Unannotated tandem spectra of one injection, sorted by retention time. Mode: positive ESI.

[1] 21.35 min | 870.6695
184.0496 13
528.4683 1
550.4978 4
810.6289 5
811.7974 12
812.7406 100
852.6637 3

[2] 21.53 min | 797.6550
184.0615 100
185.0634 5
186.0791 2
528.4210 1
737.6844 3
738.6472 4
755.7386 2
779.7432 16

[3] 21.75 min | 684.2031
147.0659 7
149.0452 36
167.0557 6
207.0328 7
209.0126 2
221.0849 48
223.0640 8
225.0434 35
239.0953 16
266.2848 18
266.9997 9
281.0516 19
285.0101 25
292.3005 12
295.1034 2
299.0623 17
324.9865 4
341.0185 100
342.9977 2
344.9767 2
355.0708 68
359.0292 95
400.9856 19
415.0379 4
418.9967 6
429.0894 34
475.0042 7
489.0568 2

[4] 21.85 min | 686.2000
149.0451 64
221.0849 77
223.0817 28
225.0436 47
227.0401 14
239.0955 25
266.2849 68
267.2878 52
281.0515 20
285.0106 21
287.0068 16
292.3016 27
293.3044 35
299.0625 20
341.0186 85
342.0188 50
343.0166 90
355.0711 57
356.0697 24
357.0689 70
359.0294 100
360.0296 54
361.0269 96
402.9832 24
429.0908 14
430.0890 21
431.0892 34
668.4387 16

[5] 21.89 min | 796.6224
184.0573 92
390.2825 11
407.2769 5
510.4230 1
654.7231 1
655.6047 6
735.6716 3
736.6119 27
737.6049 11
753.6316 1
778.7822 2
796.6153 100

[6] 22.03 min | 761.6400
184.0830 100
185.0553 25
186.0540 10
742.7379 6
743.7730 16

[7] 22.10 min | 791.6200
125.0000 4
184.0737 100
185.0773 29
186.0780 17
187.0813 1

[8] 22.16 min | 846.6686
184.1576 3
530.6412 2
531.3229 1
631.7833 1
661.7704 6
754.5172 2
781.7904 3
786.8055 2
787.6201 39
788.6657 100
789.4963 2
811.4293 1
816.5333 13
828.2197 1
829.0378 1
829.7891 1
833.7833 3
834.8038 1
837.2032 11
838.0980 2

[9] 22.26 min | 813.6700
184.0980 100
185.0645 20
186.1423 4
753.7715 1
794.7541 12
795.7788 11

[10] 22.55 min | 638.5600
94.0725 4
95.0856 6
104.9233 5
128.9439 4
135.9429 4
143.0247 4
149.1864 4
167.8974 5
171.0882 4
201.7920 5
274.1599 5
283.2633 100
311.2946 99
337.2748 10
338.2784 17
339.2841 15
340.2953 15
341.2957 14
362.7336 4
404.8191 5
428.3250 5
480.3676 4
512.3981 4
582.2490 10
594.3981 4
603.5266 23
620.5969 13

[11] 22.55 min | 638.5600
283.2954 8
337.3215 7
338.2970 14
339.3278 16
340.3574 17
341.3478 12
582.4207 2
601.6514 2
602.7756 4
603.6197 93
620.9146 15
621.6492 100
630.1642 1

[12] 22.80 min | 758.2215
124.9998 3
147.0658 10
149.0451 49
167.0556 8
184.0736 100
207.0324 6
221.0847 36
223.0636 3
225.0433 24
239.0952 13
266.9996 4
281.0515 72
285.0100 12
295.1034 2
299.0622 67
324.9861 2
326.9659 7
341.0183 49
344.9771 16
355.0706 38
359.0290 48
400.9868 4
415.0373 46
429.0890 14
460.9546 2
475.0036 6
503.1082 3
598.5923 3

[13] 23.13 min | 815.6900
184.1260 100
185.0956 25
186.0806 8
796.9552 4
797.8324 25

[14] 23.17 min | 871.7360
520.4688 3
582.5022 3
598.6724 6
605.5433 3
615.7041 3
627.6307 3
633.6269 5
676.8970 3
687.7141 7
688.6500 100
689.5992 17
703.0415 4
716.0392 3
731.5917 3
733.4374 3
736.0591 3
748.6949 6
754.9626 5
779.7244 3
811.8030 3
812.6940 50
813.8082 17
836.0300 6
843.2482 3
853.9002 19
854.8687 7
855.8806 3
862.4869 4

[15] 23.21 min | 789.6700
184.1229 100
185.0367 18
186.0310 3
770.8011 16
771.7866 7

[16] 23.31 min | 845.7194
104.1069 17
125.0004 4
184.0736 100
185.0778 14
186.0768 5
196.0704 3
264.2690 13
351.8876 3
369.9755 5
390.3713 8
425.4428 3
429.7956 3
491.2867 4
492.2960 4
517.8508 5
520.8352 6
521.3329 15
521.8278 13
522.3258 6
530.3364 3
607.3507 3
612.6082 24
613.6107 12
630.6171 8
638.6227 8
655.4588 3
656.6301 6
693.8564 3

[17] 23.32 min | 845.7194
184.0988 8
460.4759 5
461.4966 4
521.2587 4
521.9883 9
530.1041 20
530.8274 14
531.4404 6
604.7137 5
607.4158 6
613.6995 4
630.7018 21
631.7336 15
656.7067 8
657.7764 5
662.6367 5
754.0253 6
785.6917 4
786.7518 5
806.8248 5
809.7034 7
810.7036 6
814.9324 4
816.0653 58
816.7538 38
827.6765 23
836.4539 100
837.2039 38

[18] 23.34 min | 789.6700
184.1069 100
185.0938 19
186.0638 4
770.1749 1
770.8148 13
771.8447 10

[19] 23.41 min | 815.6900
184.0639 100
185.0585 29
186.0593 10
796.9152 2
797.7789 26

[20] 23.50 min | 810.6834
104.1068 2
124.9998 4
146.9820 15
184.0737 100
185.0770 4
191.1136 1
198.0880 2
261.0251 1
263.2577 1
264.2701 3
265.2714 1
283.2635 4
311.2933 2
322.7626 1
338.0662 1
402.7750 1
527.4951 1
587.5979 2
588.5923 2
626.5835 12
627.5895 76
628.5944 43
750.5781 2
751.5825 31
752.5881 24

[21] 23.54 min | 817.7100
184.0716 100
185.0533 27
186.0987 10
757.6707 2
774.8290 1
788.7913 3
798.8530 2
799.8330 15

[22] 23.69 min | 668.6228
311.3244 100
312.0313 3
358.3760 2
386.4282 2
650.6406 2

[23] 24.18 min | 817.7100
184.0884 100
185.0649 23
186.0874 6
798.7999 10
799.8342 20

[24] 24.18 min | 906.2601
149.0451 35
184.0735 100
185.0770 16
221.0849 41
222.0850 8
225.0435 24
226.0433 7
239.0951 14
281.0516 28
282.0510 12
283.2626 12
285.0099 18
299.0622 22
300.0625 9
311.2960 7
341.0182 43
342.0188 19
355.0706 55
356.0714 33
359.0287 40
360.0290 20
400.9852 9
401.9859 7
415.0367 10
416.0380 9
429.0891 15
430.0906 14
633.3901 8

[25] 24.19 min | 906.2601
104.1071 1
125.0000 4
147.0658 2
149.0451 11
167.0558 2
184.0737 100
185.0772 11
207.0326 2
221.0847 15
225.0434 9
239.0953 6
266.9997 3
273.9699 1
281.0515 10
283.2643 1
285.0098 7
295.1035 1
299.0621 10
326.9649 1
341.0183 17
344.9772 2
355.0707 23
359.0291 15
400.9854 4
415.0376 4
418.9954 1
429.0895 8
475.0048 1

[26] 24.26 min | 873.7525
184.1221 10
573.4958 8
590.5671 16
599.6246 21
600.5903 12
615.7050 17
634.5655 11
635.5378 60
689.9918 30
690.7540 28
743.3268 14
744.3184 8
785.9047 8
814.1551 22
815.0092 23
815.8112 19
835.0064 10
837.8263 56
838.7974 58
839.8950 7
840.8900 8
843.6973 13
844.6839 30
854.1039 15
855.2420 85
855.9430 100
856.8156 76
864.2901 17

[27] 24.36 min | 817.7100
184.0719 100
185.0939 28
186.0739 8
798.9655 2
799.8303 26

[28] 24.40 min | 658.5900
411.3719 2
412.3833 5
413.4051 4
439.4416 28
440.4411 87
441.3724 100
442.0379 2
467.4529 1
468.3980 3
469.4203 5
640.7354 3
641.5225 4
658.5851 5

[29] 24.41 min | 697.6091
267.0915 4
297.3178 5
309.3467 4
310.3621 5
311.3244 100
312.3497 46
339.2235 4
395.4485 4
411.2505 4
441.4934 4
453.3307 4
459.3846 4
465.1732 4
507.4394 4
559.5421 7
565.4435 5
567.5369 11
579.2092 4
623.3381 5
637.5495 8
639.5400 8
651.6826 5
661.6783 6
662.6498 4
678.9454 9
679.7277 42
680.5616 35
688.7502 6

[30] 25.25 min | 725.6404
311.2769 14
339.2966 13
365.3137 10
395.3563 10
411.2990 9
425.3381 11
432.4203 11
451.3459 10
469.3870 12
481.3157 18
551.2899 13
579.1945 11
593.4752 11
595.4232 30
611.4333 12
637.6314 15
641.3433 11
665.4739 37
666.5030 35
667.5664 22
671.5568 11
679.6539 10
689.7550 21
690.5593 11
706.9904 61
707.7752 100
708.5446 33
716.8969 17

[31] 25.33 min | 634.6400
95.0855 1
121.1017 1
252.2695 10
253.2728 12
254.2761 4
264.2693 78
265.2726 100
266.2753 30
282.2800 19
283.2834 24
284.2858 7
368.3899 5
369.3934 4
370.3966 2
615.6301 2
616.6367 10
634.6450 6

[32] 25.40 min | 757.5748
184.1364 5
319.2808 18
389.4322 6
455.3420 6
483.4376 14
484.4999 13
505.4534 6
511.5648 8
534.6169 6
551.5258 5
557.5059 13
585.5779 5
619.6429 6
627.5190 8
669.4518 12
672.7261 100
683.6287 7
696.4655 5
697.6722 21
698.6677 5
699.6451 14
720.9416 14
721.8211 19
722.8030 9
727.5836 6
738.8946 65
739.8219 70
740.7785 9

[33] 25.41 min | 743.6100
439.5327 3
440.5253 4
461.4639 23
462.4995 38
514.5551 3
520.6007 10
541.6765 49
542.5709 100
570.5311 3

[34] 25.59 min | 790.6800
261.2140 1
489.5145 2
490.4094 5
491.4587 14
492.4166 24
493.4185 20
494.4290 8
495.5209 4
518.4791 1
519.4753 2
520.5285 1
572.5229 2
573.5076 2
599.5533 6
600.6075 25
601.5182 26
754.7448 3
755.6978 7
771.8499 2
772.7695 46
773.7015 100

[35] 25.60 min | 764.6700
261.2265 3
262.2572 4
464.4214 5
465.4320 6
466.4540 7
467.4595 24
468.4366 41
469.4411 31
490.3973 4
491.4124 4
517.4798 10
518.4701 30
519.4324 33
520.3053 5
521.4708 4
545.4890 8
546.4863 29
547.4983 35
574.5317 2
575.5907 5
602.5480 4
603.5735 8
704.6570 1
728.8777 6
729.7117 36
745.9452 3
746.8292 24
747.6997 100

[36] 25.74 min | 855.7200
455.3760 10
469.3282 9
477.4845 9
497.3461 10
535.5604 10
552.7415 10
571.5759 12
573.3974 12
575.8193 9
582.4669 10
599.5225 15
654.6650 11
664.8467 25
692.7888 9
725.4927 11
743.8802 8
770.3996 8
781.5673 13
795.6007 69
796.7068 19
797.3996 11
809.6891 8
819.2300 10
820.0975 9
820.8494 20
837.1378 33
837.8166 100
838.7376 51

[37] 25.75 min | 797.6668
257.2878 3
423.4735 1
505.5948 2
515.5472 2
517.5063 4
519.5510 5
521.5429 4
523.5322 10
541.5753 5
543.5314 1
557.5470 3
561.5559 2
579.5731 4
595.5867 2
597.5855 100
598.5302 2
599.5995 2
613.6141 6
615.5946 2
671.6670 3
673.6730 2
685.6691 4
687.7804 2
699.6829 4
713.6960 4
727.6998 3
741.8459 1
779.8276 32

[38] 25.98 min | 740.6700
439.4444 22
440.4284 51
441.4125 42
442.0620 1
494.4467 2
495.5403 2
521.5367 20
522.5177 74
523.4902 100
550.5522 1
551.6038 3
704.7284 1
722.7488 15
723.6882 20

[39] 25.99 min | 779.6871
419.1960 10
439.3219 7
481.5186 10
495.5306 8
507.5512 27
508.5383 25
519.3494 9
520.5314 16
521.5779 43
522.5670 32
523.5701 11
535.5535 13
536.5656 8
548.4600 9
561.6008 14
562.7912 10
649.5362 8
654.7017 9
660.9374 10
691.4149 11
719.0433 9
719.8181 34
721.6722 14
743.6294 13
744.7040 100
760.7902 18
761.8834 74
762.7177 78

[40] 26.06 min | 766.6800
466.7846 15
467.7318 73
468.5466 100
469.4335 40
491.5213 2
492.5439 4
493.5165 2
519.6055 33
520.5590 90
521.4965 38
522.3109 1
547.6448 28
548.5767 89
549.5105 42
550.2694 1
575.6111 1
576.6015 4
577.5828 2
603.6478 1
604.6292 6
605.6465 3
730.7217 3
731.7599 3
748.1012 1
748.7949 13
749.7619 10

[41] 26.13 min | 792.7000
263.3116 1
264.3288 1
490.9363 1
491.5541 27
492.5163 55
493.5148 60
494.5096 69
495.5071 34
519.5597 5
520.5776 12
521.5631 6
522.5895 1
573.6562 4
574.6051 14
575.5739 10
601.7112 26
602.6573 100
603.6368 69
756.8115 11
757.8227 10
773.9069 2
774.8401 75
775.8078 76

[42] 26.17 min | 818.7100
518.9758 12
520.1066 56
520.8348 66
521.6154 30
522.6019 10
523.7125 2
600.0799 44
600.7971 63
601.5773 33
602.6078 3
688.8088 2
702.8270 1
782.8478 12
783.8866 7
800.4517 16
801.0548 100
801.6807 82
802.5766 9

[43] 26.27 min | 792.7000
261.2568 5
262.2660 3
491.5452 3
492.4603 4
493.4669 7
494.4998 6
495.5181 26
496.4810 45
497.4801 33
517.4758 13
518.4595 34
519.4717 32
520.4594 3
521.5538 2
545.4837 4
546.5043 12
547.4644 13
549.5706 2
573.5466 8
574.5630 26
575.5593 34
602.5828 4
603.6063 5
605.7148 2
756.6849 10
757.7504 30
774.7258 33
775.7461 100

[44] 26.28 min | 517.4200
109.1383 4
119.0810 4
121.1147 4
131.1325 4
133.1234 5
135.1318 5
145.1269 4
147.1583 5
149.1634 4
159.1435 7
161.1353 7
173.1817 6
183.1834 12
187.1484 5
189.2028 3
201.2354 3
243.2337 14
257.2626 20
261.2431 24
277.2556 4
299.2728 13
317.3003 100
331.2854 3
333.3042 9
425.5172 3
443.4490 10
461.4499 10
499.4892 5

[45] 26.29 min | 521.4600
109.0903 1
121.1186 1
135.1171 1
149.1500 1
163.1497 1
165.1988 1
183.1950 5
247.2586 2
257.2716 2
263.2806 1
264.2739 2
265.2662 11
319.2536 2
320.3110 3
321.2986 2
446.4002 1
447.4428 1
502.5236 1
503.4850 2
504.3012 1
521.4669 100

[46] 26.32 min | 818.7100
261.2245 1
262.2216 1
517.4326 4
518.4775 10
519.4733 14
520.5047 12
521.5159 15
522.5161 13
523.4966 12
599.5655 4
600.5576 18
601.5670 27
783.7278 12
800.9512 6
801.7663 100

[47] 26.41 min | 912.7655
277.2162 2
599.6232 2
601.6077 100
602.2807 2
603.6118 6
613.6246 5
615.5594 3
877.8392 5
894.1325 2
895.8153 84

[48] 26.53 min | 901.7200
600.6424 5
617.6193 6
618.6817 13
619.6614 47
620.6245 100
621.6245 49
622.6096 89
623.6509 5

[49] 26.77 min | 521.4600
109.1219 12
121.1070 8
123.1328 7
149.1525 9
163.1799 6
183.1761 48
247.2626 21
257.2273 21
263.2847 6
264.2873 9
265.2609 100
319.2714 8
320.3013 15
321.3017 20
447.4594 11

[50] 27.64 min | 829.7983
94.0465 1
95.0853 6
109.1012 4
121.9752 1
123.1173 2
135.1170 2
137.1324 2
194.9989 1
207.2137 1
225.2216 10
254.2856 2
261.7470 1
272.2970 8
299.2578 3
446.1110 1
468.2156 1
487.7659 1
523.4731 43
569.5245 1
570.5481 100
628.8297 1
666.5272 1

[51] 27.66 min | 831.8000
95.0855 6
97.1014 2
109.1012 5
111.1171 2
121.1015 2
123.1172 3
135.1171 3
137.1331 2
211.2068 1
225.2219 6
226.2251 5
255.2923 1
265.2534 1
272.2964 5
273.3000 3
285.2426 2
300.2637 1
501.4669 1
523.4741 12
524.4766 40
525.4795 36
529.4979 4
549.4891 4
570.5483 22
571.5522 79
572.5546 100
575.5042 2
603.5352 7

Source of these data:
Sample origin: Homo sapiens
Instrument: LTQ Velos ETD
Method: LC-MS/MS lipidomics, positive mode
Material: blood plasma
Dataset: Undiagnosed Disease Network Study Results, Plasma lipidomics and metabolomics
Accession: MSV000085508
